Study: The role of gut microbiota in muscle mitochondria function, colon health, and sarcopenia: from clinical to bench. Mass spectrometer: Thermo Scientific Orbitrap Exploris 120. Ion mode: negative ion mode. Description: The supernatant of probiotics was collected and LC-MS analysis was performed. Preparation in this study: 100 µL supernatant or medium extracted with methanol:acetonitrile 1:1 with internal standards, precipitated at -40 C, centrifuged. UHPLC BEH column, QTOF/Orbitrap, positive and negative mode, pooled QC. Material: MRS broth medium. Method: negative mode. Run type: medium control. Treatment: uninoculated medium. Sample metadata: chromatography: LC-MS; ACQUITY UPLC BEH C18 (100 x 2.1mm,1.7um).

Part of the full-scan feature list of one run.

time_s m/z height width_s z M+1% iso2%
202 689.3 1.3e5 3 - - -
202 452.2 1.1e5 3 - - -
202 134.0 1.0e5 14 - - -
202 237.1 8.6e4 5 - - -
202 168.1 6.1e4 15 - - -
202 319.1 5.8e4 8 - - -
202 230.1 1.6e6 3 1 12 -
202 242.1 1.6e6 3 1 11 -
202 329.1 1.5e6 2 1 17 -
202 287.1 1.2e6 3 - - -
202 246.1 1.1e6 4 - - -
202 201.0 1.0e6 3 - - -
202 188.1 1.0e6 7 - - -
202 301.1 8.3e5 2 - - -
202 315.1 6.3e5 3 1 36 -
202 491.2 5.7e5 3 1 25 -
202 586.3 5.3e5 3 1 32 -
202 929.5 4.9e5 5 - - -
202 466.2 4.4e5 3 1 19 -
202 458.2 3.5e5 3 - - -
202 259.1 3.2e5 4 - - -
202 1023.6 3.2e5 3 1 60 -
202 582.3 3.2e5 3 1 24 -
202 511.3 3.0e5 6 - - -
202 415.2 2.6e5 3 - - -
202 401.2 2.6e5 4 - - -
202 545.2 2.5e5 3 1 38 27
202 312.1 2.4e5 7 - - -
202 472.2 2.3e5 3 - - -
202 611.3 2.2e5 3 - - -
202 104.0 2.2e5 2 - - -
202 511.8 2.1e5 4 - - -
202 557.3 2.1e5 6 - - -
202 399.1 2.1e5 3 - - -
202 195.1 1.8e5 3 - - -
202 441.2 1.7e5 3 - - -
202 617.3 1.3e5 3 - - -
202 94.0 8.8e4 14 - - -
202 562.3 7.9e4 12 - - -
202 383.1 6.0e4 7 - - -
202 658.3 5.4e4 5 - - -
202 858.4 4.7e4 6 - - -
202 568.3 4.6e4 3 - - -
203 187.1 3.9e5 2 - - -
203 325.1 3.6e5 3 - - -
203 559.2 2.1e5 3 - - -
203 600.3 1.6e5 3 - - -
204 359.1 1.4e6 2 - - -
204 444.2 1.4e6 2 - - -
204 386.7 7.5e5 3 - - -
204 347.1 4.6e5 2 - - -
204 521.2 2.8e5 2 - - -
204 641.8 2.0e5 3 - - -
204 255.1 1.2e6 3 1 11 -
204 372.1 1.1e6 5 - - -
204 235.1 1.1e6 2 - - -
204 653.3 6.0e5 3 - - -
204 97.0 5.5e5 3 - - -
204 225.1 5.2e5 3 - - -
204 279.1 3.2e5 7 - - -
206 538.1 1.3e6 3 - - -
206 456.0 1.3e6 3 - - -
206 572.1 1.1e6 3 - - -
206 620.1 7.4e5 3 - - -
206 210.0 6.7e5 3 - - -
206 604.0 1.7e6 3 - - -
206 303.1 1.2e6 4 - - -
206 809.0 1.2e6 3 - - -
206 1096.0 1.1e6 3 - - -
206 891.0 1.1e6 2 - - -
206 257.1 1.1e6 3 - - -
206 373.0 1.0e6 4 - - -
206 1125.1 9.9e5 3 - - -
206 370.0 8.4e5 5 - - -
206 973.0 7.3e5 3 - - -
206 671.1 4.6e5 3 - - -
206 991.1 4.0e5 3 - - -
207 1043.1 1.6e6 3 1 43 -
207 591.0 1.4e6 5 - - -
207 698.0 1.2e6 3 - - -
207 127.0 1.2e6 5 - - -
207 79.4 1.1e6 3 - - -
207 780.0 1.1e6 3 - - -
207 1149.0 1.0e6 3 - - -
207 862.0 9.2e5 3 - - -
207 944.0 8.2e5 3 - - -
207 768.5 8.1e5 3 - - -
207 874.0 8.1e5 3 - - -
207 920.0 7.4e5 3 - - -
207 792.0 6.9e5 5 - - -
207 833.0 5.5e5 3 - - -
207 915.0 5.4e5 3 - - -
207 1026.0 5.2e5 3 - - -
207 288.0 5.0e5 5 - - -
207 833.5 4.3e5 3 - - -
207 886.0 4.1e5 3 - - -
208 856.1 1.4e6 3 - - -
208 927.0 1.3e6 4 - - -
208 1091.0 1.1e6 4 - - -
208 1009.0 1.0e6 4 - - -
208 698.5 9.5e5 3 - - -
208 845.0 8.1e5 5 - - -
208 751.0 7.9e5 3 - - -
208 821.5 7.8e5 7 - - -
208 938.1 6.8e5 3 - - -
208 198.1 6.2e5 7 - - -
208 455.0 6.0e5 6 - - -
208 537.0 5.5e5 2 - - -
208 452.0 5.5e5 3 - - -
208 862.5 5.3e5 4 - - -
208 1020.1 5.1e5 3 - - -
208 944.5 4.3e5 3 - - -
208 932.5 4.2e5 3 - - -
208 874.5 4.0e5 3 - - -
208 1084.1 4.0e5 3 - - -
208 423.1 1.4e6 2 - - -
208 587.1 9.7e5 2 - - -
208 780.5 7.6e5 3 - - -
208 187.1 6.8e5 6 - - -
208 763.0 6.5e5 3 - - -
208 779.0 6.3e5 6 - - -
208 669.0 6.3e5 4 - - -
208 697.0 5.8e5 4 - - -
208 751.1 4.9e5 2 - - -
209 263.0 1.5e6 6 - - -
209 341.1 9.6e5 3 - - -
209 653.3 8.6e5 3 - - -
209 468.0 5.5e5 3 - - -
209 615.0 4.3e5 5 - - -
209 251.1 3.9e5 8 - - -
210 247.0 1.0e6 3 - - -
210 340.2 5.5e5 4 - - -
210 213.1 4.4e5 2 - - -
210 624.3 4.0e5 3 1 42 -
210 90.0 2.1e5 7 - - -
210 226.1 1.4e6 3 - - -
210 370.2 1.1e6 3 - - -
210 191.1 1.0e6 3 - - -
210 724.4 9.7e5 2 1 31 -
210 710.4 8.3e5 5 1 44 -
210 321.1 6.2e5 3 1 26 -
210 273.1 5.4e5 5 - - -
210 267.1 5.2e5 3 - - -
210 149.0 3.4e5 7 - - -
210 368.2 3.1e5 3 - - -
210 283.3 3.0e5 6 - - -
210 349.1 2.6e5 2 - - -
210 451.0 1.8e5 3 - - -
210 693.3 1.8e5 3 - - -
210 406.2 1.1e5 5 - - -
211 286.2 1.3e6 5 - - -
211 147.0 1.0e6 3 - - -
211 129.0 7.3e5 3 - - -
211 242.1 6.6e5 2 - - -
211 227.1 5.3e5 5 - - -
211 339.1 4.4e5 2 - - -
211 363.1 4.1e5 3 - - -
211 466.2 3.1e5 3 - - -
211 505.2 3.1e5 5 - - -
211 386.2 2.9e5 2 - - -
211 239.1 2.8e5 9 - - -
211 296.1 2.4e5 3 - - -
211 211.1 2.3e5 2 - - -
211 313.2 2.1e5 3 - - -
212 438.2 1.3e6 2 - - -
212 523.2 1.1e6 3 1 26 -
212 429.2 1.0e6 3 1 21 -
212 319.1 7.7e5 3 - - -
212 193.0 7.3e5 3 - - -
212 281.1 6.8e5 5 - - -
212 255.2 6.1e5 6 - - -
212 415.2 4.4e5 3 - - -
212 500.2 3.7e5 3 - - -
212 495.3 2.8e5 6 - - -
212 379.1 2.7e5 3 - - -
212 683.4 2.7e5 5 - - -
212 323.1 2.5e5 5 - - -
212 945.4 2.2e5 3 - - -
212 436.2 1.8e5 4 - - -
212 655.3 1.7e5 3 - - -
212 597.2 1.1e5 6 - - -
212 241.1 1.5e6 3 - - -
212 516.2 1.4e6 3 1 19 -
212 441.2 1.2e6 4 1 21 14
212 590.3 1.0e6 3 1 25 -
212 272.1 8.4e5 6 - - -
212 392.2 7.6e5 5 - - -
212 633.3 6.9e5 3 1 35 -
212 369.2 6.4e5 3 - - -
212 393.2 4.5e5 3 - - -
212 144.1 3.7e5 5 - - -
212 666.4 3.6e5 3 1 42 -
213 232.1 1.6e6 3 - - -
213 262.1 7.8e5 5 - - -
213 175.0 3.0e5 7 - - -
213 360.2 2.6e5 3 - - -
213 184.1 1.7e5 5 - - -
213 691.3 1.5e5 5 - - -
213 533.3 1.3e5 7 - - -
213 502.8 1.3e5 3 - - -
